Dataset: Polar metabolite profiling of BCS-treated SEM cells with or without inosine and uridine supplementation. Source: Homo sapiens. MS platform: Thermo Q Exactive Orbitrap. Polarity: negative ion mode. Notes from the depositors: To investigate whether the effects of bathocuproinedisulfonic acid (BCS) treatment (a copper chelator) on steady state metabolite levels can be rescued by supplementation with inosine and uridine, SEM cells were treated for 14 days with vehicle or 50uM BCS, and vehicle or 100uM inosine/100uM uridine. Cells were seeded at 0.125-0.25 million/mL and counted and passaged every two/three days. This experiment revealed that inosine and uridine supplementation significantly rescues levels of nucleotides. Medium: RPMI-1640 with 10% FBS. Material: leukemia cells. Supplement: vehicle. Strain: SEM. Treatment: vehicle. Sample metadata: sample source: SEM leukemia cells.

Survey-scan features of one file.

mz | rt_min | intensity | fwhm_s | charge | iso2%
249.025 | 6.61 | 1.4e5 | 13 | - | -
234.062 | 6.61 | 1.4e5 | 28 | - | -
395.169 | 6.61 | 1.3e5 | 17 | - | -
173.094 | 6.61 | 1.1e5 | 19 | - | -
151.997 | 6.61 | 9.9e4 | 8 | - | -
846.591 | 6.61 | 8.7e4 | 10 | - | -
226.013 | 6.61 | 6.6e4 | 10 | - | -
401.057 | 6.63 | 9.0e5 | 23 | 1 | -
257.030 | 6.63 | 6.0e5 | 16 | - | -
349.058 | 6.63 | 4.5e5 | 24 | - | -
433.043 | 6.63 | 3.8e5 | 13 | - | -
424.053 | 6.63 | 3.4e5 | 14 | - | -
381.031 | 6.63 | 2.1e5 | 30 | - | -
229.036 | 6.63 | 2.1e5 | 20 | - | -
131.019 | 6.63 | 2.0e5 | 12 | - | -
379.088 | 6.63 | 1.9e5 | 61 | - | -
98.025 | 6.63 | 1.7e5 | 69 | - | -
377.072 | 6.63 | 1.7e5 | 21 | - | -
480.088 | 6.63 | 1.7e5 | 10 | - | -
503.085 | 6.63 | 1.6e5 | 13 | - | -
493.100 | 6.63 | 1.5e5 | 10 | - | -
347.043 | 6.63 | 1.3e5 | 16 | - | -
411.047 | 6.63 | 1.0e5 | 17 | - | -
439.089 | 6.63 | 1.0e5 | 20 | - | -
320.063 | 6.63 | 9.2e4 | 15 | - | -
425.057 | 6.64 | 7.2e5 | 12 | 1 | 37
173.083 | 6.64 | 5.9e5 | 12 | - | -
319.048 | 6.64 | 5.3e5 | 38 | - | -
331.048 | 6.64 | 4.9e5 | 24 | - | -
249.062 | 6.64 | 3.9e5 | 27 | - | -
625.950 | 6.64 | 3.3e5 | 21 | 1 | -
127.041 | 6.64 | 2.2e5 | 30 | - | -
394.754 | 6.64 | 2.1e5 | 16 | - | -
245.972 | 6.64 | 1.6e5 | 9 | - | -
451.089 | 6.64 | 1.6e5 | 42 | - | -
443.067 | 6.64 | 1.4e5 | 12 | - | -
521.059 | 6.64 | 1.2e5 | 16 | - | -
432.046 | 6.64 | 1.1e5 | 12 | - | -
170.011 | 6.64 | 1.1e5 | 21 | - | -
422.003 | 6.66 | 3.6e5 | 22 | - | -
111.021 | 6.66 | 3.0e5 | 14 | - | -
221.031 | 6.66 | 2.0e5 | 20 | - | -
145.052 | 6.66 | 1.5e5 | 34 | - | -
253.093 | 6.66 | 1.4e5 | 20 | - | -
318.052 | 6.66 | 1.2e5 | 13 | - | -
541.084 | 6.66 | 1.1e5 | 14 | - | -
96.009 | 6.66 | 9.3e4 | 20 | - | -
224.003 | 6.66 | 8.6e4 | 9 | - | -
848.606 | 6.66 | 8.1e4 | 21 | - | -
475.054 | 6.66 | 7.3e4 | 12 | - | -
287.052 | 6.68 | 9.1e5 | 12 | 1 | -
391.088 | 6.68 | 2.7e5 | 30 | - | -
408.059 | 6.68 | 2.5e5 | 22 | - | -
325.998 | 6.68 | 2.4e5 | 17 | - | -
207.030 | 6.68 | 1.6e5 | 30 | - | -
378.073 | 6.68 | 1.2e5 | 7 | - | -
584.976 | 6.68 | 1.2e5 | 15 | - | -
237.062 | 6.68 | 1.0e5 | 13 | - | -
148.995 | 6.68 | 9.8e4 | 22 | - | -
153.032 | 6.68 | 9.4e4 | 7 | - | -
183.988 | 6.68 | 8.0e4 | 9 | - | -
226.997 | 6.70 | 1.1e6 | 20 | - | -
350.054 | 6.70 | 7.1e5 | 19 | - | -
405.084 | 6.70 | 5.8e5 | 16 | - | -
228.994 | 6.70 | 4.2e5 | 19 | - | -
379.069 | 6.70 | 3.7e5 | 14 | - | -
242.176 | 6.70 | 3.6e5 | 60 | - | -
808.122 | 6.70 | 1.5e5 | 16 | - | -
118.016 | 6.70 | 1.2e5 | 29 | - | -
605.003 | 6.70 | 6.9e4 | 5 | - | -
465.105 | 6.72 | 3.3e5 | 7 | - | -
410.074 | 6.72 | 3.1e5 | 9 | - | -
170.995 | 6.72 | 2.4e5 | 17 | - | -
409.079 | 6.72 | 2.2e5 | 16 | - | -
393.049 | 6.72 | 1.6e5 | 39 | - | -
330.051 | 6.72 | 1.6e5 | 20 | - | -
527.106 | 6.72 | 1.4e5 | 7 | - | -
322.980 | 6.72 | 1.2e5 | 39 | - | -
171.140 | 6.72 | 1.1e5 | 13 | - | -
365.073 | 6.72 | 9.3e4 | 10 | - | -
283.067 | 6.72 | 9.3e4 | 14 | - | -
88.004 | 6.74 | 1.4e6 | 16 | - | -
413.074 | 6.74 | 6.5e5 | 9 | - | -
394.068 | 6.74 | 5.6e5 | 8 | - | -
267.072 | 6.74 | 2.1e5 | 12 | - | -
412.078 | 6.74 | 1.7e5 | 8 | - | -
397.079 | 6.74 | 1.5e5 | 10 | - | -
359.048 | 6.74 | 1.5e5 | 8 | - | -
393.067 | 6.74 | 1.5e5 | 31 | - | -
383.100 | 6.74 | 1.3e5 | 7 | - | -
345.027 | 6.74 | 1.1e5 | 12 | - | -
419.082 | 6.74 | 9.3e4 | 17 | - | -
167.022 | 6.76 | 9.4e5 | 14 | - | -
378.048 | 6.76 | 5.1e5 | 19 | - | -
399.095 | 6.76 | 4.4e5 | 8 | - | -
433.079 | 6.76 | 4.1e5 | 30 | - | -
263.041 | 6.76 | 1.9e5 | 21 | - | -
334.058 | 6.76 | 1.5e5 | 21 | - | -
509.095 | 6.76 | 1.5e5 | 9 | - | -
387.078 | 6.76 | 1.5e5 | 12 | - | -
144.008 | 6.76 | 1.3e5 | 9 | - | -
435.095 | 6.76 | 1.3e5 | 7 | - | -
207.015 | 6.76 | 1.2e5 | 17 | - | -
228.000 | 6.76 | 1.0e5 | 12 | - | -
74.025 | 6.76 | 1.0e5 | 15 | - | -
205.987 | 6.76 | 8.9e4 | 6 | - | -
118.006 | 6.76 | 8.3e4 | 9 | - | -
249.042 | 6.78 | 9.3e5 | 25 | - | -
277.037 | 6.78 | 6.4e5 | 14 | - | -
449.074 | 6.78 | 5.4e5 | 34 | - | -
323.079 | 6.78 | 3.7e5 | 13 | - | -
201.053 | 6.78 | 3.3e5 | 17 | - | -
361.077 | 6.78 | 1.8e5 | 36 | - | -
421.079 | 6.78 | 1.5e5 | 17 | - | -
233.048 | 6.78 | 1.4e5 | 10 | - | -
276.041 | 6.78 | 1.3e5 | 7 | - | -
91.022 | 6.78 | 1.1e5 | 7 | - | -
251.997 | 6.78 | 1.0e5 | 15 | - | -
129.094 | 6.78 | 9.6e4 | 5 | - | -
365.053 | 6.80 | 1.2e6 | 12 | 1 | -
366.073 | 6.80 | 8.9e5 | 17 | - | -
117.021 | 6.80 | 6.9e5 | 42 | - | -
369.084 | 6.80 | 5.8e5 | 9 | - | -
71.014 | 6.80 | 5.5e5 | 6 | - | -
467.085 | 6.80 | 3.9e5 | 12 | - | -
248.046 | 6.80 | 2.6e5 | 20 | - | -
383.064 | 6.80 | 2.6e5 | 15 | - | -
641.017 | 6.80 | 2.4e5 | 13 | - | -
326.188 | 6.80 | 2.4e5 | 23 | - | -
404.087 | 6.80 | 1.7e5 | 15 | - | -
321.985 | 6.80 | 1.6e5 | 19 | - | -
357.067 | 6.80 | 1.3e5 | 7 | - | -
98.967 | 6.80 | 9.4e4 | 7 | - | -
157.124 | 6.82 | 3.2e5 | 63 | - | -
364.056 | 6.82 | 2.8e5 | 9 | - | -
352.069 | 6.82 | 1.9e5 | 16 | - | -
432.083 | 6.82 | 1.4e5 | 21 | - | -
239.004 | 6.82 | 1.4e5 | 7 | - | -
132.869 | 6.82 | 1.4e5 | 22 | - | -
338.078 | 6.84 | 1.1e6 | 10 | - | -
293.069 | 6.84 | 1.8e5 | 10 | - | -
87.009 | 6.86 | 1.7e6 | 8 | - | -
248.973 | 6.86 | 2.0e5 | 21 | - | -
450.078 | 6.86 | 1.7e5 | 15 | - | -
71.014 | 6.88 | 9.1e5 | 5 | - | -
134.989 | 6.88 | 7.4e5 | 6 | - | -
256.236 | 6.88 | 2.4e5 | 29 | - | -
476.072 | 6.88 | 1.3e5 | 10 | - | -
336.061 | 6.90 | 1.7e6 | 25 | - | -
325.184 | 6.90 | 1.1e6 | 69 | - | -
311.168 | 6.90 | 1.0e6 | 67 | - | -
211.002 | 6.90 | 7.1e5 | 10 | - | -
313.023 | 6.90 | 6.7e5 | 20 | - | -
101.005 | 6.90 | 4.0e5 | 17 | - | -
184.962 | 6.90 | 2.5e5 | 20 | - | -
135.046 | 6.90 | 2.4e5 | 20 | - | -
103.033 | 6.90 | 1.8e5 | 15 | - | -
135.013 | 6.90 | 1.7e5 | 5 | - | -
136.041 | 6.90 | 1.7e5 | 32 | - | -
227.202 | 6.90 | 1.5e5 | 37 | - | -
427.940 | 6.90 | 1.4e5 | 30 | - | -
112.005 | 6.90 | 1.4e5 | 31 | - | -
161.047 | 6.90 | 1.2e5 | 19 | - | -
105.009 | 6.92 | 5.2e5 | 17 | - | -
351.056 | 6.92 | 2.1e5 | 22 | - | -
397.062 | 6.92 | 1.8e5 | 10 | - | -
422.996 | 6.92 | 1.7e5 | 35 | - | -
319.067 | 6.92 | 1.2e5 | 19 | - | -
152.037 | 6.92 | 1.2e5 | 19 | - | -
790.941 | 6.93 | 1.7e6 | 5 | - | -
157.013 | 6.93 | 4.5e5 | 22 | - | -
163.038 | 6.93 | 4.2e5 | 22 | - | -
335.063 | 6.93 | 3.7e5 | 8 | - | -
351.002 | 6.93 | 3.6e5 | 12 | - | -
185.970 | 6.93 | 3.0e5 | 16 | - | -
85.010 | 6.93 | 2.8e5 | 35 | - | -
247.027 | 6.93 | 2.4e5 | 20 | - | -
395.044 | 6.93 | 2.0e5 | 36 | - | -
71.014 | 6.95 | 1.2e6 | 17 | - | -
299.062 | 6.95 | 1.1e6 | 12 | - | -
163.016 | 6.95 | 6.1e5 | 16 | - | -
162.972 | 6.95 | 5.2e5 | 17 | - | -
185.008 | 6.95 | 3.0e5 | 16 | - | -
558.997 | 6.95 | 2.8e5 | 14 | - | -
153.994 | 6.95 | 2.0e5 | 7 | - | -
149.047 | 6.95 | 1.8e5 | 13 | - | -
210.034 | 6.95 | 1.6e5 | 36 | - | -
481.022 | 6.95 | 1.3e5 | 10 | - | -
99.009 | 6.97 | 1.7e6 | 16 | - | -
339.200 | 6.97 | 7.3e5 | 66 | - | -
135.038 | 6.97 | 6.5e5 | 17 | - | -
477.069 | 6.97 | 5.2e5 | 65 | - | -
135.022 | 6.97 | 3.3e5 | 22 | - | -
459.044 | 6.97 | 3.1e5 | 15 | - | -
277.943 | 6.97 | 3.0e5 | 31 | - | -
73.029 | 6.97 | 2.9e5 | 23 | - | -
106.997 | 6.97 | 2.6e5 | 20 | - | -
446.990 | 6.99 | 4.6e5 | 19 | - | -
329.073 | 6.99 | 3.5e5 | 17 | - | -
394.009 | 6.99 | 2.8e5 | 19 | - | -
325.058 | 6.99 | 2.7e5 | 25 | - | -
86.025 | 6.99 | 2.4e5 | 14 | - | -
315.033 | 6.99 | 2.2e5 | 40 | - | -
187.098 | 6.99 | 1.9e5 | 10 | - | -
135.048 | 6.99 | 1.8e5 | 9 | - | -
263.058 | 7.01 | 1.5e6 | 30 | 1 | -
487.039 | 7.01 | 1.0e6 | 14 | - | -
80.965 | 7.01 | 7.5e5 | 51 | - | -
135.072 | 7.01 | 7.4e5 | 10 | - | -
515.034 | 7.01 | 7.2e5 | 15 | - | -
323.008 | 7.01 | 4.8e5 | 13 | - | -
179.057 | 7.01 | 3.4e5 | 38 | - | -
365.013 | 7.01 | 2.7e5 | 15 | - | -
290.057 | 7.01 | 2.4e5 | 39 | - | -
76.764 | 7.01 | 1.7e5 | 23 | - | -
83.762 | 7.01 | 1.5e5 | 28 | - | -
163.033 | 7.03 | 1.6e6 | 22 | - | -
291.053 | 7.03 | 8.2e5 | 30 | - | -
163.082 | 7.03 | 7.5e5 | 22 | - | -
103.008 | 7.03 | 4.7e5 | 16 | - | -
373.062 | 7.03 | 3.6e5 | 25 | - | -
163.013 | 7.03 | 3.4e5 | 19 | - | -
279.069 | 7.03 | 2.6e5 | 21 | - | -
203.038 | 7.03 | 2.2e5 | 9 | - | -
297.153 | 7.05 | 3.6e5 | 41 | - | -
418.995 | 7.05 | 3.6e5 | 17 | - | -
135.042 | 7.05 | 3.3e5 | 13 | - | -
410.960 | 7.05 | 3.0e5 | 8 | - | -
245.971 | 7.05 | 2.9e5 | 7 | - | -
271.067 | 7.05 | 1.8e5 | 6 | - | -
320.062 | 7.05 | 1.5e5 | 8 | - | -
163.020 | 7.07 | 1.1e6 | 16 | - | -
135.026 | 7.07 | 1.0e6 | 17 | - | -
162.970 | 7.07 | 6.6e5 | 16 | - | -
335.026 | 7.07 | 3.6e5 | 10 | - | -
128.984 | 7.07 | 2.5e5 | 28 | - | -
102.976 | 7.07 | 2.0e5 | 20 | - | -
85.008 | 7.07 | 1.8e5 | 36 | - | -
100.986 | 7.07 | 1.4e5 | 64 | - | -
189.041 | 7.09 | 1.2e6 | 29 | - | -
141.021 | 7.09 | 3.8e5 | 15 | - | -
163.040 | 7.09 | 3.2e5 | 14 | - | -
377.034 | 7.09 | 2.8e5 | 39 | - | -
96.977 | 7.09 | 1.2e5 | 19 | - | -
88.040 | 7.11 | 4.7e5 | 30 | - | -
205.160 | 7.11 | 2.3e5 | 28 | - | -
200.998 | 7.11 | 1.7e5 | 31 | - | -
436.078 | 7.11 | 1.6e5 | 19 | - | -
379.007 | 7.11 | 1.5e5 | 5 | - | -
181.073 | 7.13 | 1.4e6 | 19 | - | -
394.975 | 7.13 | 3.9e5 | 16 | - | -
103.008 | 7.13 | 2.5e5 | 14 | - | -
127.022 | 7.13 | 1.4e5 | 16 | - | -
115.078 | 7.13 | 1.1e5 | 15 | - | -
173.083 | 7.13 | 8.7e4 | 7 | - | -
376.050 | 7.15 | 2.0e5 | 7 | - | -
367.988 | 7.15 | 1.9e5 | 21 | - | -
207.052 | 7.15 | 1.5e5 | 9 | - | -
152.982 | 7.15 | 1.2e5 | 10 | - | -
275.002 | 7.15 | 1.1e5 | 14 | - | -
142.016 | 7.15 | 1.0e5 | 9 | - | -
437.074 | 7.17 | 4.3e5 | 24 | - | -
116.073 | 7.17 | 1.0e5 | 12 | - | -
165.033 | 7.17 | 1.0e5 | 13 | - | -
227.202 | 7.19 | 1.8e5 | 15 | - | -
323.026 | 7.19 | 1.3e5 | 9 | - | -
118.016 | 7.19 | 1.3e5 | 21 | - | -
340.061 | 7.19 | 1.1e5 | 7 | - | -
326.188 | 7.20 | 3.2e5 | 28 | - | -
295.885 | 7.20 | 2.2e5 | 16 | - | -
123.903 | 7.20 | 2.2e5 | 14 | - | -
297.883 | 7.20 | 2.0e5 | 14 | - | -
288.975 | 7.20 | 1.4e5 | 6 | - | -
218.031 | 7.20 | 1.0e5 | 13 | - | -
185.113 | 7.20 | 8.9e4 | 13 | - | -
165.020 | 7.22 | 1.8e5 | 28 | - | -
422.996 | 7.22 | 1.4e5 | 20 | - | -
178.993 | 7.22 | 1.4e5 | 10 | - | -
303.974 | 7.22 | 1.2e5 | 12 | - | -
163.019 | 7.24 | 6.9e5 | 13 | - | -
83.014 | 7.24 | 5.3e5 | 8 | - | -
81.046 | 7.24 | 1.7e5 | 23 | - | -
422.003 | 7.24 | 1.3e5 | 9 | - | -
367.973 | 7.24 | 1.1e5 | 8 | - | -
343.052 | 7.26 | 8.0e5 | 16 | - | -
375.998 | 7.26 | 3.4e5 | 18 | - | -
311.051 | 7.26 | 3.0e5 | 15 | - | -
354.057 | 7.26 | 2.3e5 | 55 | - | -
465.069 | 7.26 | 1.8e5 | 13 | - | -
471.205 | 7.26 | 1.7e5 | 10 | - | -
164.026 | 7.26 | 1.6e5 | 8 | - | -
169.009 | 7.26 | 1.4e5 | 17 | - | -
207.015 | 7.26 | 1.4e5 | 15 | - | -
266.998 | 7.26 | 1.2e5 | 13 | - | -
75.009 | 7.28 | 9.9e5 | 10 | - | -
76.970 | 7.28 | 3.2e5 | 36 | - | -
469.028 | 7.28 | 1.3e5 | 12 | - | -
212.076 | 7.30 | 3.9e5 | 68 | - | -
166.055 | 7.30 | 3.7e5 | 31 | - | -
336.327 | 7.30 | 1.5e5 | 22 | - | -
153.020 | 7.30 | 1.4e5 | 25 | - | -
315.057 | 7.30 | 1.3e5 | 12 | - | -
323.043 | 7.32 | 1.3e6 | 18 | - | -
373.078 | 7.32 | 2.2e5 | 30 | - | -
497.023 | 7.32 | 2.1e5 | 15 | - | -
239.004 | 7.32 | 1.7e5 | 23 | - | -
370.016 | 7.32 | 1.3e5 | 10 | - | -
229.036 | 7.32 | 1.3e5 | 10 | - | -
152.037 | 7.32 | 1.1e5 | 12 | - | -
350.041 | 7.34 | 5.9e5 | 16 | - | -
331.028 | 7.34 | 3.3e5 | 13 | - | -
365.043 | 7.34 | 2.5e5 | 17 | - | -
175.045 | 7.34 | 1.9e5 | 20 | - | -
361.058 | 7.34 | 1.5e5 | 21 | - | -
197.023 | 7.36 | 1.7e5 | 12 | - | -
142.016 | 7.36 | 1.4e5 | 8 | - | -
281.051 | 7.38 | 1.5e6 | 28 | - | -
380.052 | 7.38 | 7.1e5 | 32 | - | -
305.032 | 7.38 | 2.2e5 | 23 | - | -
116.984 | 7.38 | 2.0e5 | 23 | - | -
147.028 | 7.38 | 1.7e5 | 12 | - | -
95.980 | 7.38 | 1.5e5 | 47 | - | -
170.011 | 7.38 | 1.4e5 | 19 | - | -
353.053 | 7.40 | 1.8e6 | 54 | - | -
171.008 | 7.40 | 9.3e5 | 13 | - | -
318.096 | 7.40 | 4.7e5 | 15 | - | -
351.074 | 7.40 | 4.6e5 | 17 | - | -
323.079 | 7.40 | 2.9e5 | 14 | - | -
163.082 | 7.40 | 2.4e5 | 9 | - | -
220.984 | 7.40 | 2.2e5 | 12 | - | -
151.982 | 7.40 | 1.5e5 | 15 | - | -
346.058 | 7.40 | 1.2e5 | 7 | - | -
192.989 | 7.40 | 1.1e5 | 9 | - | -
289.037 | 7.42 | 1.4e6 | 24 | - | -
130.052 | 7.42 | 1.2e6 | 8 | - | -
420.127 | 7.42 | 2.6e5 | 12 | - | -
318.036 | 7.42 | 2.1e5 | 20 | - | -
230.980 | 7.42 | 1.3e5 | 8 | - | -
144.968 | 7.44 | 1.0e6 | 10 | - | -
316.036 | 7.44 | 5.2e5 | 23 | - | -
256.096 | 7.44 | 2.3e5 | 12 | - | -
410.101 | 7.44 | 1.1e5 | 7 | - | -
421.043 | 7.46 | 3.6e5 | 16 | - | -
391.069 | 7.46 | 2.7e5 | 31 | - | -
439.090 | 7.46 | 2.5e5 | 18 | - | -
352.069 | 7.46 | 2.0e5 | 31 | - | -
361.039 | 7.46 | 1.8e5 | 13 | - | -
195.812 | 7.47 | 1.1e6 | 15 | - | -
199.806 | 7.47 | 7.1e5 | 14 | - | -
189.022 | 7.47 | 3.8e5 | 44 | - | -
467.085 | 7.47 | 3.0e5 | 24 | - | -
317.032 | 7.49 | 1.7e6 | 25 | - | -
130.052 | 7.49 | 1.6e6 | 13 | - | -
310.049 | 7.49 | 1.1e6 | 29 | - | -
439.148 | 7.49 | 8.3e5 | 13 | 1 | -
308.099 | 7.49 | 6.6e5 | 14 | - | -
302.052 | 7.49 | 2.4e5 | 28 | - | -
397.079 | 7.49 | 1.6e5 | 8 | - | -
292.072 | 7.51 | 1.7e6 | 21 | - | -
242.080 | 7.51 | 1.6e6 | 21 | - | -
346.046 | 7.51 | 6.0e5 | 15 | - | -
393.048 | 7.51 | 5.0e5 | 18 | - | -
288.041 | 7.51 | 4.4e5 | 16 | - | -
232.984 | 7.51 | 2.0e5 | 6 | - | -
132.869 | 7.53 | 8.4e5 | 47 | - | -
145.028 | 7.53 | 6.0e5 | 10 | - | -
202.974 | 7.53 | 4.5e5 | 13 | - | -
402.117 | 7.53 | 3.9e5 | 15 | - | -
333.066 | 7.53 | 3.1e5 | 26 | - | -
333.027 | 7.53 | 2.7e5 | 22 | - | -
129.023 | 7.53 | 2.6e5 | 9 | - | -
312.172 | 7.53 | 2.4e5 | 71 | - | -
303.049 | 7.53 | 1.9e5 | 7 | - | -
395.083 | 7.53 | 1.9e5 | 17 | - | -
214.013 | 7.53 | 1.5e5 | 8 | - | -
664.118 | 7.55 | 1.1e6 | 14 | - | -
409.043 | 7.55 | 8.3e5 | 16 | - | -
158.995 | 7.55 | 4.9e5 | 21 | - | -
405.068 | 7.55 | 3.2e5 | 6 | - | -
299.022 | 7.55 | 2.1e5 | 16 | - | -
181.995 | 7.57 | 5.3e5 | 20 | - | -
160.026 | 7.57 | 2.9e5 | 9 | - | -
145.025 | 7.59 | 1.3e6 | 22 | - | -
152.990 | 7.59 | 8.6e5 | 14 | - | -
145.005 | 7.59 | 7.6e5 | 16 | - | -
338.045 | 7.59 | 5.6e5 | 26 | - | -
294.069 | 7.59 | 5.3e5 | 18 | - | -
344.031 | 7.59 | 4.9e5 | 18 | - | -
586.993 | 7.59 | 4.9e5 | 11 | - | -
136.864 | 7.59 | 2.9e5 | 28 | - | -
219.051 | 7.61 | 1.1e6 | 35 | - | -
380.064 | 7.61 | 7.8e5 | 16 | - | -
379.069 | 7.61 | 7.5e5 | 34 | - | -
162.840 | 7.61 | 6.8e5 | 9 | - | -
396.970 | 7.61 | 5.4e5 | 31 | - | -
222.992 | 7.61 | 3.7e5 | 13 | - | -
305.015 | 7.61 | 3.5e5 | 21 | - | -
234.062 | 7.61 | 3.2e5 | 18 | - | -
328.036 | 7.61 | 3.2e5 | 7 | - | -
408.046 | 7.61 | 3.0e5 | 17 | - | -
